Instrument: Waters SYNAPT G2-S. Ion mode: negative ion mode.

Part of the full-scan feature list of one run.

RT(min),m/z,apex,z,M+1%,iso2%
4.40,271.155,8.2e2,-,-,-
4.40,223.061,7.9e2,-,-,-
4.40,489.069,5.5e2,-,-,-
4.40,325.165,4.9e2,-,-,-
4.40,256.118,4.1e2,-,-,-
4.40,459.094,3.6e2,-,-,-
4.43,435.224,3.6e3,1,18,-
4.43,656.297,1.1e3,2,62,-
4.43,633.295,1.0e3,2,89,-
4.43,373.187,8.8e2,-,-,-
4.43,306.137,7.7e2,-,-,-
4.43,529.136,7.5e2,1,37,-
4.43,223.098,6.9e2,-,-,-
4.43,265.144,6.9e2,-,-,-
4.43,263.129,4.7e2,-,-,-
4.43,130.966,3.6e2,-,-,-
4.43,256.155,3.1e2,-,-,-
4.43,409.206,2.8e2,-,-,-
4.43,245.044,2.6e2,-,-,-
4.43,229.063,2.5e2,-,-,-
4.43,177.094,2.5e2,-,-,-
4.44,254.103,1.9e3,-,-,-
4.44,174.956,1.0e3,-,-,-
4.44,194.045,8.9e2,-,-,-
4.44,261.113,8.8e2,-,-,-
4.44,373.150,8.2e2,-,-,-
4.44,285.171,8.1e2,-,-,-
4.44,363.076,3.0e2,-,-,-
4.44,180.101,2.6e2,-,-,-
4.46,203.128,4.5e3,-,-,-
4.46,185.118,2.1e3,-,-,-
4.46,230.140,1.9e3,-,-,-
4.46,283.118,1.6e3,-,-,-
4.46,522.201,9.2e2,1,38,-
4.46,387.203,8.8e2,-,-,-
4.46,461.205,8.2e2,-,-,-
4.46,150.055,5.7e2,-,-,-
4.46,329.028,4.3e2,-,-,-
4.46,289.166,3.3e2,-,-,-
4.46,463.126,3.2e2,-,-,-
4.46,383.132,3.1e2,-,-,-
4.46,206.029,2.6e2,-,-,-
4.46,297.173,2.4e2,-,-,-
4.48,241.145,1.3e3,-,-,-
4.48,347.122,6.9e2,-,-,-
4.48,299.186,6.3e2,-,-,-
4.48,425.144,5.8e2,-,-,-
4.48,695.177,4.6e2,-,-,-
4.48,429.176,4.5e2,-,-,-
4.48,387.001,4.4e2,-,-,-
4.48,232.975,3.7e2,-,-,-
4.48,224.092,3.7e2,-,-,-
4.48,409.092,3.5e2,-,-,-
4.48,225.114,3.2e2,-,-,-
4.48,288.126,3.0e2,-,-,-
4.48,188.010,3.0e2,-,-,-
4.48,155.023,2.7e2,-,-,-
4.48,107.050,2.5e2,-,-,-
4.48,110.033,2.4e2,-,-,-
4.50,273.170,2.3e3,-,-,-
4.50,380.175,1.6e3,1,13,-
4.50,570.281,1.3e3,-,-,-
4.50,237.124,1.2e3,-,-,-
4.50,234.974,8.4e2,-,-,-
4.50,427.197,8.0e2,-,-,-
4.50,381.131,6.6e2,-,-,-
4.50,301.147,5.1e2,-,-,-
4.50,539.129,4.0e2,-,-,-
4.50,469.113,3.9e2,-,-,-
4.50,289.003,3.7e2,-,-,-
4.50,543.042,3.3e2,-,-,-
4.50,404.130,3.2e2,-,-,-
4.51,243.123,3.7e3,1,16,-
4.51,155.107,1.8e3,-,-,-
4.51,199.098,1.3e3,-,-,-
4.51,321.011,1.1e3,1,27,-
4.51,548.296,8.2e2,-,-,-
4.51,265.106,5.5e2,-,-,-
4.51,177.001,5.4e2,-,-,-
4.51,429.209,4.9e2,-,-,-
4.51,349.128,4.6e2,-,-,-
4.51,378.155,3.8e2,-,-,-
4.51,183.102,3.1e2,-,-,-
4.51,347.207,2.8e2,-,-,-
4.51,323.082,2.4e2,-,-,-
4.53,198.113,3.0e3,-,-,-
4.53,187.007,2.3e3,-,-,-
4.53,575.274,2.2e3,1,24,-
4.53,850.445,2.2e3,-,-,-
4.53,387.166,2.0e3,1,30,-
4.53,716.294,1.5e3,-,-,-
4.53,403.161,1.5e3,1,18,-
4.53,368.081,1.3e3,-,-,-
4.53,231.123,1.2e3,-,-,-
4.53,551.271,1.1e3,-,-,-
4.53,621.271,1.1e3,-,-,-
4.53,398.113,9.9e2,-,-,-
4.53,218.996,9.7e2,-,-,-
4.53,206.154,8.3e2,-,-,-
4.53,742.237,7.7e2,-,-,-
4.53,388.108,7.0e2,-,-,-
4.53,428.167,4.7e2,-,-,-
4.53,374.168,4.3e2,-,-,-
4.53,590.227,4.3e2,-,-,-
4.53,306.044,3.4e2,-,-,-
4.53,413.080,3.3e2,-,-,-
4.53,333.192,3.0e2,-,-,-
4.53,326.114,2.9e2,-,-,-
4.53,497.078,2.5e2,-,-,-
4.55,433.114,8.7e2,-,-,-
4.55,373.187,6.7e2,-,-,-
4.55,774.261,6.1e2,-,-,-
4.55,509.223,4.7e2,-,-,-
4.55,489.258,4.4e2,-,-,-
4.55,267.121,3.2e2,-,-,-
4.55,579.114,2.8e2,-,-,-
4.55,259.028,2.6e2,-,-,-
4.56,383.171,3.7e3,1,20,-
4.56,473.073,2.5e3,-,-,-
4.56,171.102,1.6e3,-,-,-
4.56,455.277,1.5e3,-,-,-
4.56,431.193,1.4e3,1,20,-
4.56,535.240,1.2e3,-,-,-
4.56,297.040,9.9e2,-,-,-
4.56,267.124,9.0e2,-,-,-
4.56,680.344,7.6e2,-,-,-
4.56,442.117,6.2e2,-,-,-
4.56,363.165,5.3e2,-,-,-
4.56,403.197,4.4e2,-,-,-
4.56,299.018,3.5e2,-,-,-
4.56,212.092,3.5e2,-,-,-
4.56,153.092,3.5e2,-,-,-
4.56,463.203,3.4e2,-,-,-
4.56,357.119,3.2e2,-,-,-
4.56,349.185,3.1e2,-,-,-
4.56,385.149,2.9e2,-,-,-
4.56,593.153,2.4e2,-,-,-
4.58,142.123,3.5e3,-,-,-
4.58,435.224,3.4e3,1,28,-
4.58,329.067,2.2e3,-,-,-
4.58,316.072,1.4e3,-,-,-
4.58,457.189,1.2e3,1,25,-
4.58,714.203,7.7e2,-,-,-
4.58,319.139,7.1e2,-,-,-
4.58,291.091,4.3e2,-,-,-
4.58,363.074,3.5e2,-,-,-
4.58,426.150,3.3e2,-,-,-
4.58,607.130,3.0e2,-,-,-
4.58,220.097,2.9e2,-,-,-
4.58,529.067,2.5e2,-,-,-
4.61,395.165,4.5e3,1,17,-
4.61,254.101,2.5e3,-,-,-
4.61,295.130,7.5e2,-,-,-
4.61,508.223,4.0e2,-,-,-
4.61,248.990,3.3e2,-,-,-
4.61,427.157,3.2e2,-,-,-
4.61,375.144,2.9e2,-,-,-
4.61,242.139,2.8e2,-,-,-
4.61,297.169,2.7e2,-,-,-
4.61,292.126,2.5e2,-,-,-
4.61,426.167,2.4e2,-,-,-
4.63,254.140,3.2e3,1,13,-
4.63,461.205,9.9e2,-,-,-
4.63,397.154,5.3e2,-,-,-
4.63,405.214,3.5e2,-,-,-
4.63,483.222,3.4e2,-,-,-
4.63,393.157,3.1e2,-,-,-
4.63,445.206,2.8e2,-,-,-
4.63,359.172,2.8e2,-,-,-
4.64,285.171,1.1e3,-,-,-
4.64,433.210,9.1e2,-,-,-
4.64,419.138,4.8e2,-,-,-
4.64,322.126,3.1e2,-,-,-
4.64,345.228,3.0e2,-,-,-
4.64,223.060,2.9e2,-,-,-
4.64,187.097,2.6e2,-,-,-
4.66,419.099,2.4e3,-,-,-
4.66,331.116,1.4e3,1,29,-
4.66,351.018,1.1e3,-,-,-
4.66,286.166,4.0e2,-,-,-
4.66,393.087,3.3e2,-,-,-
4.66,207.066,3.1e2,-,-,-
4.66,179.070,3.0e2,-,-,-
4.68,563.178,3.8e3,1,29,10
4.68,219.139,2.2e3,1,18,-
4.68,137.097,9.7e2,-,-,-
4.68,165.091,5.0e2,-,-,-
4.68,513.236,3.4e2,-,-,-
4.68,402.996,2.5e2,-,-,-
4.68,259.097,2.4e2,-,-,-
4.70,514.235,3.4e3,1,20,10
4.70,247.059,2.5e3,-,-,-
4.70,243.103,2.4e3,1,13,-
4.70,282.135,2.2e3,1,16,-
4.70,329.101,1.3e3,-,-,-
4.70,217.123,7.7e2,-,-,-
4.70,181.087,7.6e2,-,-,-
4.70,228.080,4.6e2,-,-,-
4.70,271.061,4.6e2,-,-,-
4.70,245.140,4.3e2,-,-,-
